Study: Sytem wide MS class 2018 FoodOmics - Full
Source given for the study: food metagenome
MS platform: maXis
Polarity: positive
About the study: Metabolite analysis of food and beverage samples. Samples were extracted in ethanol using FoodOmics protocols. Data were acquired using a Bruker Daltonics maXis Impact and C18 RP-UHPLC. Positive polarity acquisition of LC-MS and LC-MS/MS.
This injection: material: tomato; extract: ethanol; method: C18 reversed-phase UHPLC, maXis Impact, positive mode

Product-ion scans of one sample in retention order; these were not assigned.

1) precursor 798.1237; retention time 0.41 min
- LARGE (over 33%): 160.076
- MEDIUM (8 to 33%): 161.079 / 177.103 / 622.029

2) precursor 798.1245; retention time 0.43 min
- LARGE (over 33%): 160.077
- MEDIUM (8 to 33%): 161.080 / 177.103 / 622.029

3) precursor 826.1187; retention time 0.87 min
- LARGE (over 33%): 622.028
- MEDIUM (8 to 33%): 188.071 / 205.098 / 623.032

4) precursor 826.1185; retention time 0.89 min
- LARGE (over 33%): 622.029
- MEDIUM (8 to 33%): 188.071 / 205.098 / 623.032

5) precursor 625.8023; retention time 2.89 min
- LARGE (over 33%): 622.029 / 623.031
- MEDIUM (8 to 33%): 540.004 / 541.009 / 624.034
- SMALL (up to 8%): 455.989 / 477.986 / 558.019

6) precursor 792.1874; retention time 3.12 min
- LARGE (over 33%): 409.183
- MEDIUM (8 to 33%): 112.053 / 227.126 / 303.049 / 331.099 / 410.187 / 411.162 / 427.124 / 465.098 / 633.141 / 634.137 / 729.934
- SMALL (up to 8%): 163.041 / 207.136 / 487.080 / 518.159

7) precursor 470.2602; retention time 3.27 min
- LARGE (over 33%): 317.083
- MEDIUM (8 to 33%): 145.029 / 147.077 / 183.147 / 187.108 / 211.145 / 318.087 / 337.091 / 357.212

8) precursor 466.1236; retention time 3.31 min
- LARGE (over 33%): 153.055 / 317.084
- MEDIUM (8 to 33%): 121.031 / 158.997 / 175.036 / 219.018 / 337.088 / 437.106
- SMALL (up to 8%): 97.029 / 145.048 / 183.001 / 185.043 / 189.008 / 229.071 / 318.088 / 333.050

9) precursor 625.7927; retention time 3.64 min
- LARGE (over 33%): 622.028 / 623.032
- MEDIUM (8 to 33%): 457.206 / 535.760 / 536.263 / 540.003 / 541.010 / 624.032
- SMALL (up to 8%): 457.708 / 477.988 / 536.764 / 559.019 / 616.787 / 617.294 / 625.795

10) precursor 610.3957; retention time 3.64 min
- LARGE (over 33%): 255.213 / 273.221 / 287.055 / 303.049 / 430.334 / 431.333 / 592.385 / 610.392
- MEDIUM (8 to 33%): 161.134 / 274.224 / 288.060 / 383.299 / 435.275 / 448.344 / 563.364 / 574.377 / 575.364 / 593.388
- SMALL (up to 8%): 129.055 / 260.121 / 576.361 / 592.462

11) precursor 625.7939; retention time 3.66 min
- LARGE (over 33%): 622.029 / 623.031
- MEDIUM (8 to 33%): 540.004 / 541.008 / 624.034
- SMALL (up to 8%): 393.969 / 477.990 / 558.015

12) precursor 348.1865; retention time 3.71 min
- LARGE (over 33%): 123.045 / 222.112 / 303.050
- MEDIUM (8 to 33%): 124.049 / 129.139 / 137.061 / 165.055 / 223.115 / 293.186 / 304.053 / 340.997
- SMALL (up to 8%): 112.112 / 143.003 / 161.016

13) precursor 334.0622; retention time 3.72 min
- LARGE (over 33%): 303.049
- MEDIUM (8 to 33%): 273.039 / 304.053

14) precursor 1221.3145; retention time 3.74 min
- LARGE (over 33%): 303.050
- MEDIUM (8 to 33%): 304.053 / 465.103

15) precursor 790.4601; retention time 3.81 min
- LARGE (over 33%): 592.386 / 593.389 / 754.437 / 772.449 / 773.452
- MEDIUM (8 to 33%): 255.211 / 435.276 / 610.395 / 755.440 / 774.454
- SMALL (up to 8%): 256.213 / 273.222 / 436.280 / 594.390 / 611.398 / 756.445

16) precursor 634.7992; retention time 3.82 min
- LARGE (over 33%): 457.208 / 535.762 / 536.265
- MEDIUM (8 to 33%): 457.707 / 458.209 / 536.766 / 592.384 / 616.785 / 617.290 / 625.791 / 626.295 / 633.142
- SMALL (up to 8%): 127.037 / 145.048 / 255.211 / 303.049 / 331.100 / 512.748 / 537.268 / 544.769 / 610.396 / 626.795

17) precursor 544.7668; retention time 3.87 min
- LARGE (over 33%): 457.207 / 535.761 / 536.262
- MEDIUM (8 to 33%): 457.706 / 536.764
- SMALL (up to 8%): 161.133 / 255.212 / 430.332 / 448.340 / 458.209 / 537.268 / 544.766

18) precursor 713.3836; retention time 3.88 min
- LARGE (over 33%): 609.372 / 713.383
- MEDIUM (8 to 33%): 225.125 / 255.145 / 272.171 / 610.376 / 669.392 / 670.398
- SMALL (up to 8%): 86.098 / 112.088 / 163.042 / 175.119 / 226.128 / 256.149 / 592.388 / 611.371 / 627.383

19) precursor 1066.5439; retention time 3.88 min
- LARGE (over 33%): 1048.531 / 1066.543
- MEDIUM (8 to 33%): 1049.532 / 1050.538
- SMALL (up to 8%): 127.040 / 145.049 / 163.040 / 255.209 / 273.222 / 295.095 / 303.052 / 325.112 / 412.319 / 430.334 / 560.737 / 610.392 / 1051.545

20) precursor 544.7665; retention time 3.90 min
- LARGE (over 33%): 457.206 / 535.762 / 536.262
- MEDIUM (8 to 33%): 145.047 / 161.134 / 163.040 / 430.330 / 448.345 / 449.347 / 457.710 / 458.210 / 536.767 / 544.763
- SMALL (up to 8%): 100.078 / 127.042 / 162.137 / 255.213 / 273.219 / 431.333 / 512.236 / 526.750 / 527.755

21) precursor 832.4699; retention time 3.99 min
- LARGE (over 33%): 754.438 / 755.440 / 814.459 / 815.463
- MEDIUM (8 to 33%): 255.212 / 435.275 / 545.348 / 574.375 / 575.378 / 592.386 / 593.392 / 634.396 / 652.409 / 756.442 / 816.463
- SMALL (up to 8%): 546.348 / 635.399

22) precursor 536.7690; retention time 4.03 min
- LARGE (over 33%): 414.338 / 457.207 / 457.707 / 527.764 / 528.265
- MEDIUM (8 to 33%): 145.050 / 161.133 / 255.212 / 273.222 / 415.338 / 432.348 / 433.351 / 435.275 / 458.208 / 526.756 / 528.767 / 536.770
- SMALL (up to 8%): 85.030 / 115.041 / 127.040 / 163.060 / 527.259

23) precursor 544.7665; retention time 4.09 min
- LARGE (over 33%): 457.206 / 535.761 / 536.263
- MEDIUM (8 to 33%): 430.332 / 457.708 / 536.764
- SMALL (up to 8%): 161.133 / 255.211 / 448.343 / 458.209 / 537.264 / 544.767

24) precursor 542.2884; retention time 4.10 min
- LARGE (over 33%): 457.206 / 535.761
- MEDIUM (8 to 33%): 430.332 / 457.708 / 536.262 / 536.764
- SMALL (up to 8%): 145.050 / 161.133 / 255.211 / 448.343

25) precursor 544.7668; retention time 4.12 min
- LARGE (over 33%): 457.206 / 457.708 / 535.761 / 536.263
- MEDIUM (8 to 33%): 145.050 / 161.133 / 255.211 / 430.331 / 458.210 / 527.768 / 528.263 / 536.764
- SMALL (up to 8%): 85.030 / 127.039 / 325.118 / 432.350 / 448.341 / 449.353 / 527.263 / 528.774 / 537.264 / 544.764

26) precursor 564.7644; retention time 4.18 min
- LARGE (over 33%): 457.206 / 526.757 / 535.761 / 536.263
- MEDIUM (8 to 33%): 457.708 / 512.243 / 527.257 / 536.764 / 556.767
- SMALL (up to 8%): 121.066 / 161.133 / 430.332 / 458.210 / 490.353 / 512.744 / 527.759 / 537.266 / 557.267

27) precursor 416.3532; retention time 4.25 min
- LARGE (over 33%): 273.221 / 416.351
- MEDIUM (8 to 33%): 161.132 / 255.209 / 398.342 / 399.343 / 414.333
- SMALL (up to 8%): 114.092 / 147.119 / 149.094 / 162.136 / 256.211 / 274.223

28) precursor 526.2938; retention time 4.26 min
- LARGE (over 33%): 163.041 / 416.353 / 457.207 / 457.707 / 519.772 / 520.265
- MEDIUM (8 to 33%): 127.041 / 145.050 / 153.021 / 159.113 / 161.134 / 255.208 / 273.220 / 274.080 / 275.086 / 329.082 / 414.337 / 417.355 / 438.742 / 460.731 / 479.138 / 520.753

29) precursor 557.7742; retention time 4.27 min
- LARGE (over 33%): 457.206 / 527.763 / 528.266
- MEDIUM (8 to 33%): 145.051 / 149.096 / 161.132 / 255.209 / 414.337 / 457.708 / 474.357 / 518.760 / 519.252 / 528.767 / 557.776
- SMALL (up to 8%): 163.060 / 163.111 / 273.223 / 415.339 / 435.276 / 458.211 / 519.758 / 529.268

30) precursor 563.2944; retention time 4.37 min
- LARGE (over 33%): 457.207 / 526.756 / 535.762 / 536.263
- MEDIUM (8 to 33%): 430.331 / 457.706 / 512.244 / 527.256 / 536.765
- SMALL (up to 8%): 85.030 / 97.029 / 121.065 / 127.040 / 145.051 / 161.134 / 255.211 / 273.222 / 458.207 / 490.354 / 512.748 / 527.761 / 556.767

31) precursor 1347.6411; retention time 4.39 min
- LARGE (over 33%): 415.321
- MEDIUM (8 to 33%): 416.325 / 417.333 / 577.373
- SMALL (up to 8%): 163.061 / 273.221 / 295.101 / 401.343 / 578.377

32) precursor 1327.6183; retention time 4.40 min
- LARGE (over 33%): 415.321 / 417.336
- MEDIUM (8 to 33%): 163.061 / 295.103 / 325.115 / 416.324 / 418.339 / 577.373 / 579.389
- SMALL (up to 8%): 133.050 / 145.050 / 181.123 / 259.081 / 397.310 / 399.325 / 578.375 / 580.393 / 709.413

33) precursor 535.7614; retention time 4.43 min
- LARGE (over 33%): 140.107 / 457.206 / 457.708 / 526.756 / 533.747 / 535.761
- MEDIUM (8 to 33%): 161.134 / 255.207 / 458.215 / 512.758 / 513.257 / 527.258 / 527.762 / 534.250
- SMALL (up to 8%): 124.040 / 141.107 / 145.049 / 147.115 / 149.131 / 273.221 / 435.281 / 479.140

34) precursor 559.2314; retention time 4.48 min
- LARGE (over 33%): 457.206 / 527.764 / 528.266
- MEDIUM (8 to 33%): 149.097 / 457.708 / 518.759 / 519.253 / 528.767
- SMALL (up to 8%): 161.133 / 423.082 / 458.209 / 513.251 / 519.756 / 529.268 / 548.769

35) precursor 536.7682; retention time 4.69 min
- LARGE (over 33%): 457.206 / 457.708 / 527.760
- MEDIUM (8 to 33%): 147.118 / 153.094 / 275.204 / 414.328 / 526.772 / 527.279 / 528.266

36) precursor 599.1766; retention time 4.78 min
- LARGE (over 33%): 163.039 / 273.076
- MEDIUM (8 to 33%): 153.017 / 307.080
- SMALL (up to 8%): 145.027 / 147.044 / 164.044 / 274.077 / 492.174

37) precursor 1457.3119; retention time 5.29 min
- LARGE (over 33%): 1457.311
- MEDIUM (8 to 33%): 116.073 / 187.145 / 229.154 / 272.159 / 1418.963 / 1419.293 / 1419.628
- SMALL (up to 8%): 86.098 / 136.077 / 143.118 / 171.114 / 215.138 / 244.091 / 254.149 / 1375.252 / 1418.280 / 1418.622 / 1419.946 / 1451.316 / 1451.652 / 1451.958

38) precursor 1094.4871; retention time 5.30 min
- LARGE (over 33%): 86.098 / 116.072 / 136.076 / 1092.736 / 1092.985
- MEDIUM (8 to 33%): 143.119 / 171.114 / 187.145 / 229.154 / 272.161 / 1064.216 / 1064.466 / 1064.720 / 1064.968 / 1065.222 / 1094.487
- SMALL (up to 8%): 244.093 / 1057.471 / 1057.722 / 1060.216 / 1088.984 / 1089.236

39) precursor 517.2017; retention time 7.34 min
- LARGE (over 33%): 254.972 / 272.982 / 335.168
- MEDIUM (8 to 33%): 170.914 / 188.924 / 216.955 / 226.941 / 244.951 / 333.154 / 336.170 / 351.162 / 353.177 / 443.163 / 452.910 / 499.191 / 500.197 / 517.204
- SMALL (up to 8%): 334.160 / 354.185 / 378.875 / 391.200 / 444.173

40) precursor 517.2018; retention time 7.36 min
- LARGE (over 33%): 254.972 / 272.982 / 335.167 / 499.191
- MEDIUM (8 to 33%): 188.924 / 198.944 / 216.957 / 226.942 / 244.952 / 333.161 / 336.169 / 351.166 / 353.177 / 396.882 / 414.893 / 443.165 / 444.167 / 500.192 / 517.198
- SMALL (up to 8%): 170.917 / 242.970 / 452.910

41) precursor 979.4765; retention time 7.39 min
- LARGE (over 33%): 517.201 / 518.205
- MEDIUM (8 to 33%): 335.168 / 337.273 / 362.968 / 380.985 / 443.169 / 461.173 / 499.192 / 500.196 / 519.202 / 625.194 / 979.479
- SMALL (up to 8%): 272.980 / 336.180 / 515.208

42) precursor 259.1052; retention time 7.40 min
- LARGE (over 33%): 170.915 / 188.925
- MEDIUM (8 to 33%): 180.909 / 206.937 / 216.957 / 226.941 / 244.950
- SMALL (up to 8%): 95.086 / 146.974 / 162.898 / 168.924 / 186.929

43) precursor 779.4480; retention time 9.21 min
- LARGE (over 33%): 184.074 / 653.440 / 779.451
- MEDIUM (8 to 33%): 654.444
- SMALL (up to 8%): 125.002

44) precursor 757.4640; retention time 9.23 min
- LARGE (over 33%): 137.060 / 277.180 / 613.444 / 614.446
- MEDIUM (8 to 33%): 184.074 / 231.175 / 249.185 / 278.182 / 337.274 / 351.216 / 615.458 / 631.453
- SMALL (up to 8%): 138.064 / 151.075 / 175.114 / 183.043 / 203.179 / 279.184 / 295.188 / 338.279 / 352.220 / 632.459

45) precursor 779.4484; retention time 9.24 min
- LARGE (over 33%): 184.074 / 653.438 / 654.441 / 779.448
- MEDIUM (8 to 33%): 655.444 / 671.454
- SMALL (up to 8%): 185.078 / 335.184 / 373.201

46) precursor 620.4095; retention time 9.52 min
- LARGE (over 33%): 477.990 / 540.007 / 558.019 / 620.410
- MEDIUM (8 to 33%): 331.952 / 393.970 / 413.976 / 415.975 / 455.988 / 475.993 / 541.005
- SMALL (up to 8%): 289.942 / 329.962 / 333.958 / 349.966 / 351.960 / 353.947 / 395.969 / 416.959 / 457.981 / 497.417 / 559.018

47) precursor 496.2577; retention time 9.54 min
- LARGE (over 33%): 333.151
- MEDIUM (8 to 33%): 331.133 / 334.152 / 335.257
- SMALL (up to 8%): 95.087 / 243.067 / 329.120 / 335.158

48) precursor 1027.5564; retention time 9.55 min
- LARGE (over 33%): 959.571 / 960.575
- MEDIUM (8 to 33%): 333.151 / 961.573
- SMALL (up to 8%): 551.229 / 829.474 / 962.574

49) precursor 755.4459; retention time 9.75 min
- LARGE (over 33%): 629.437 / 630.441 / 755.445
- MEDIUM (8 to 33%): 184.073
- SMALL (up to 8%): 137.063 / 148.998 / 226.954 / 277.181 / 313.271 / 335.189 / 335.258 / 351.219 / 629.361 / 631.441 / 648.461

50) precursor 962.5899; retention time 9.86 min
- LARGE (over 33%): 962.590
- SMALL (up to 8%): 681.345 / 682.347 / 683.361 / 684.366 / 799.531

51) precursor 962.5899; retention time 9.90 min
- LARGE (over 33%): 962.592
- MEDIUM (8 to 33%): 681.344
- SMALL (up to 8%): 682.350 / 683.365 / 684.365 / 736.529 / 737.535 / 760.486

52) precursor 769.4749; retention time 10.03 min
- LARGE (over 33%): 769.475
- MEDIUM (8 to 33%): 325.212 / 467.253 / 489.233
- SMALL (up to 8%): 170.979 / 195.001 / 226.949

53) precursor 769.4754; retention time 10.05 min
- LARGE (over 33%): 769.475
- MEDIUM (8 to 33%): 325.213 / 467.257 / 489.235
- SMALL (up to 8%): 170.977 / 195.001 / 226.952 / 326.217 / 766.517 / 767.462

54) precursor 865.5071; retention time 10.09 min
- LARGE (over 33%): 797.515 / 798.520
- MEDIUM (8 to 33%): 519.294 / 799.523
- SMALL (up to 8%): 520.288

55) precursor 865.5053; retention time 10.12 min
- LARGE (over 33%): 797.516 / 798.521
- MEDIUM (8 to 33%): 519.291 / 799.525
- SMALL (up to 8%): 559.286

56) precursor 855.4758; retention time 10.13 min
- LARGE (over 33%): 797.518 / 798.522
- MEDIUM (8 to 33%): 799.526
- SMALL (up to 8%): 519.293 / 720.541

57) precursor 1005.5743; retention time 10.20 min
- LARGE (over 33%): 937.587 / 938.590
- MEDIUM (8 to 33%): 939.591

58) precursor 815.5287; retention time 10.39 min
- LARGE (over 33%): 815.530
- SMALL (up to 8%): 226.949 / 377.275

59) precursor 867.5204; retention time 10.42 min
- LARGE (over 33%): 799.533 / 800.534
- MEDIUM (8 to 33%): 801.539
- SMALL (up to 8%): 519.293 / 521.309

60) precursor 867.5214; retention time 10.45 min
- LARGE (over 33%): 799.534 / 800.534
- MEDIUM (8 to 33%): 801.541
- SMALL (up to 8%): 519.290 / 521.311 / 821.513

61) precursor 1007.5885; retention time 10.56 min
- LARGE (over 33%): 939.604 / 940.603
- MEDIUM (8 to 33%): 941.610
- SMALL (up to 8%): 942.611

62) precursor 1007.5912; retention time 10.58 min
- LARGE (over 33%): 939.602 / 940.608
- MEDIUM (8 to 33%): 941.607
- SMALL (up to 8%): 158.964

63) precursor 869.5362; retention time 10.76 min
- LARGE (over 33%): 801.550 / 802.553
- MEDIUM (8 to 33%): 521.309 / 803.557
